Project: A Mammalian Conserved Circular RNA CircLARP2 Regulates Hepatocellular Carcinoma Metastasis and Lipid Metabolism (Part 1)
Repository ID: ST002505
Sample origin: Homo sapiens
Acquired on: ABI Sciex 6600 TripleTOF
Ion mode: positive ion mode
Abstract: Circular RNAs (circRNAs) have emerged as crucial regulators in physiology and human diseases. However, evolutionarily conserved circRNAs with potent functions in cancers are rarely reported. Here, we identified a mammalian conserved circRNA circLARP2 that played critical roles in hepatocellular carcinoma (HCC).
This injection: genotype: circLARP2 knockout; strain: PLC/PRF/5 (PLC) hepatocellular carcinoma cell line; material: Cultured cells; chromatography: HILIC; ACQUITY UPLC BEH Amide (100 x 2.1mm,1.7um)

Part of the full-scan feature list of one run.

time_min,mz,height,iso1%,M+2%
17.92,751.6346,1.0e7,63,-
17.92,301.2883,9.8e6,-,-
17.92,1333.2485,6.9e6,128,73
17.92,891.7766,5.3e6,-,-
17.92,266.2835,4.1e6,-,-
17.92,976.9179,3.1e6,-,-
17.93,808.7740,1.7e7,59,-
17.93,874.8216,1.0e7,62,-
17.93,777.6505,7.8e6,53,-
17.93,900.8377,6.0e6,-,-
17.93,687.6027,5.6e6,69,-
17.93,601.5540,3.7e6,-,-
17.93,813.7278,3.5e6,-,-
17.94,772.6951,2.3e7,61,21
17.94,923.8009,1.6e7,57,25
17.94,964.8671,1.2e7,66,-
17.94,1034.9083,9.9e6,-,-
17.94,949.8159,8.7e6,80,-
17.94,1323.2540,4.3e6,-,-
17.94,651.5331,4.0e6,-,-
17.94,1011.9103,3.7e6,-,-
17.94,926.8516,3.6e6,-,-
17.94,1034.9674,2.5e6,-,-
17.94,565.5186,1.0e7,53,-
17.94,897.7849,9.5e6,64,-
17.94,893.7907,9.4e6,72,-
17.94,682.6488,8.6e6,57,-
17.94,1060.9255,4.0e6,-,-
17.94,665.5864,2.6e6,-,-
17.96,593.5490,2.5e7,46,-
17.96,617.5493,2.1e7,44,-
17.96,871.8105,1.5e7,67,39
17.96,916.8685,1.5e7,71,-
17.96,868.8229,7.6e6,-,-
17.96,760.5823,5.6e6,-,-
17.96,671.5967,3.3e6,-,-
17.96,656.5685,3.3e6,-,-
17.97,970.8780,2.6e7,81,-
17.97,617.5849,2.1e7,50,-
17.97,1681.5940,1.3e7,109,80
17.97,313.2730,8.2e6,-,-
17.97,1035.9118,7.8e6,65,-
17.97,1686.5497,5.0e6,111,73
17.97,962.8535,4.7e6,68,-
17.97,803.6662,4.5e6,-,-
17.97,1348.2626,4.1e6,-,-
17.97,933.9044,4.1e6,-,-
17.97,947.9231,3.6e6,-,-
17.97,649.5899,2.8e6,-,-
17.97,927.8542,2.4e6,-,-
17.97,664.4544,2.3e6,-,-
17.98,535.5076,2.2e7,45,-
17.98,1661.5380,7.5e6,72,-
17.98,1707.6091,4.7e6,134,-
17.98,1061.9280,3.6e6,-,-
17.98,786.5995,2.5e6,-,-
17.98,1712.5761,2.5e6,143,-
17.99,1655.5788,1.7e7,95,67
17.99,509.4922,1.2e7,51,-
17.99,906.8859,9.6e6,81,-
17.99,857.7339,8.3e6,85,-
17.99,894.8819,4.1e6,-,-
17.99,990.8818,2.5e6,-,-
18.00,843.7667,1.8e7,22,-
18.00,1629.5621,1.0e7,119,51
18.00,1634.5156,4.7e6,114,66
18.00,996.8927,4.6e6,99,-
18.00,804.6695,3.9e6,-,-
18.00,1603.5459,3.3e6,-,-
18.00,643.5997,3.2e6,-,-
18.01,866.8468,1.8e7,-,-
18.01,920.8994,1.0e7,80,-
18.01,1660.5321,6.8e6,-,-
18.01,679.5643,4.3e6,-,-
18.01,999.9100,2.3e6,-,-
18.02,615.5701,2.4e7,45,-
18.02,695.5747,1.5e7,47,-
18.02,994.8573,1.1e7,67,-
18.02,681.5796,3.5e6,-,-
18.02,621.5587,2.8e6,-,-
18.02,397.3825,2.7e6,-,-
18.02,628.5364,2.2e6,-,-
18.02,822.7504,2.0e6,-,-
18.04,655.5645,6.8e6,-,-
18.04,643.5647,6.3e6,43,-
18.05,914.8520,2.6e7,77,-
18.05,923.8414,4.9e6,59,-
18.05,761.5869,3.5e6,-,-
18.05,619.5942,3.1e6,-,-
18.05,707.5960,2.6e6,-,-
18.05,1001.9285,2.4e6,-,-
18.05,520.5077,2.1e6,-,-
18.06,855.7756,1.1e7,69,19
18.06,989.8531,1.1e7,63,-
18.06,953.7915,9.1e6,71,-
18.06,979.8069,7.8e6,83,-
18.06,1028.9568,7.0e6,82,-
18.06,641.5852,6.8e6,-,-
18.06,897.8265,6.8e6,71,-
18.06,919.8061,2.8e6,75,-
18.06,824.7667,2.4e6,-,-
18.06,654.5532,2.1e6,-,-
18.06,217.8302,1.7e6,-,-
18.07,687.6269,2.5e7,51,-
18.07,1012.9228,2.0e7,65,42
18.07,940.8677,1.4e7,72,-
18.07,1002.9401,1.0e7,-,-
18.07,1043.9750,7.2e6,-,-
18.07,1042.9718,6.7e6,-,-
18.07,859.8095,5.8e6,-,-
18.07,882.7946,4.3e6,-,-
18.08,1016.9550,1.1e7,76,26
18.08,966.8839,1.0e7,76,-
18.08,927.7753,4.7e6,64,-
18.09,833.7939,1.3e7,61,-
18.09,990.9378,8.2e6,53,-
18.09,976.9231,6.6e6,62,-
18.10,902.8551,1.8e7,73,-
18.10,885.7853,1.2e7,53,-
18.10,829.7604,3.8e6,61,-
18.10,808.7791,3.0e6,-,-
18.10,964.9201,2.7e6,-,-
18.10,217.8254,2.3e6,-,-
18.11,1010.9087,2.1e7,68,-
18.11,824.8053,1.9e7,76,21
18.11,549.5234,6.8e6,-,-
18.11,1380.2486,5.7e6,-,-
18.11,629.5847,4.1e6,50,-
18.11,1382.2575,3.7e6,-,-
18.11,341.3045,1.9e6,-,-
18.11,711.6274,1.8e6,-,-
18.12,1073.9973,5.6e6,90,-
18.12,632.6322,4.0e6,-,-
18.12,667.6006,3.6e6,-,-
18.12,207.2103,3.4e6,-,-
18.12,807.7784,2.9e6,-,-
18.12,848.7684,2.7e6,-,-
18.12,1406.2660,2.6e6,-,-
18.12,266.2835,2.1e6,-,-
18.12,874.7838,2.0e6,-,-
18.13,1401.3106,2.1e7,105,54
18.13,679.6374,6.8e6,-,-
18.13,563.5025,5.6e6,-,-
18.13,1358.2667,5.3e6,107,44
18.13,205.1946,4.0e6,-,-
18.13,537.4873,3.6e6,-,-
18.14,243.2103,2.5e7,21,-
18.14,257.2258,2.1e7,25,-
18.14,259.2415,1.9e7,22,-
18.14,287.2727,1.9e7,27,-
18.14,273.2571,1.5e7,16,-
18.14,229.1946,1.3e7,-,-
18.14,247.2415,1.1e7,25,-
18.14,203.1790,1.1e7,13,-
18.14,201.1633,1.0e7,18,-
18.14,313.2881,8.3e6,-,-
18.14,219.2102,8.0e6,-,-
18.14,1381.2543,6.8e6,-,-
18.14,1333.2560,6.7e6,-,-
18.14,245.2259,5.9e6,-,-
18.14,367.3350,5.6e6,-,-
18.14,970.8569,5.1e6,-,-
18.14,697.5917,4.6e6,65,-
18.14,285.2570,4.1e6,-,-
18.14,255.2101,4.0e6,-,-
18.14,327.3039,3.8e6,-,-
18.14,221.2258,3.5e6,-,-
18.14,717.5931,2.1e6,-,-
18.14,705.6543,1.9e6,-,-
18.15,657.5804,2.5e7,48,-
18.15,215.1790,1.9e7,22,-
18.15,671.5745,9.1e6,40,-
18.15,217.1946,8.2e6,-,-
18.15,261.2571,6.2e6,-,-
18.15,971.8594,5.4e6,-,-
18.15,1354.2319,5.4e6,88,58
18.15,1062.9399,5.3e6,68,49
18.15,737.6946,5.2e6,62,-
18.15,299.2727,5.0e6,-,-
18.15,996.8746,3.4e6,-,-
18.15,240.2680,3.3e6,-,-
18.15,1427.3256,3.3e6,137,80
18.15,1022.8887,3.2e6,70,-
18.15,271.2413,2.9e6,-,-
18.15,301.2884,2.9e6,-,-
18.15,723.6060,2.8e6,-,-
18.15,235.2415,2.5e6,-,-
18.15,231.2103,2.3e6,-,-
18.15,386.3778,1.8e6,-,-
18.15,300.2759,1.8e6,-,-
18.15,732.6712,1.8e6,-,-
18.16,670.6485,1.2e7,60,-
18.16,727.6348,1.1e7,60,14
18.16,268.2992,5.7e6,-,-
18.16,928.8679,4.4e6,60,-
18.16,1332.2514,3.9e6,-,-
18.16,251.1999,2.3e6,-,-
18.16,731.6689,2.3e6,-,-
18.16,732.5522,1.8e6,-,-
18.16,1088.9563,1.8e6,-,-
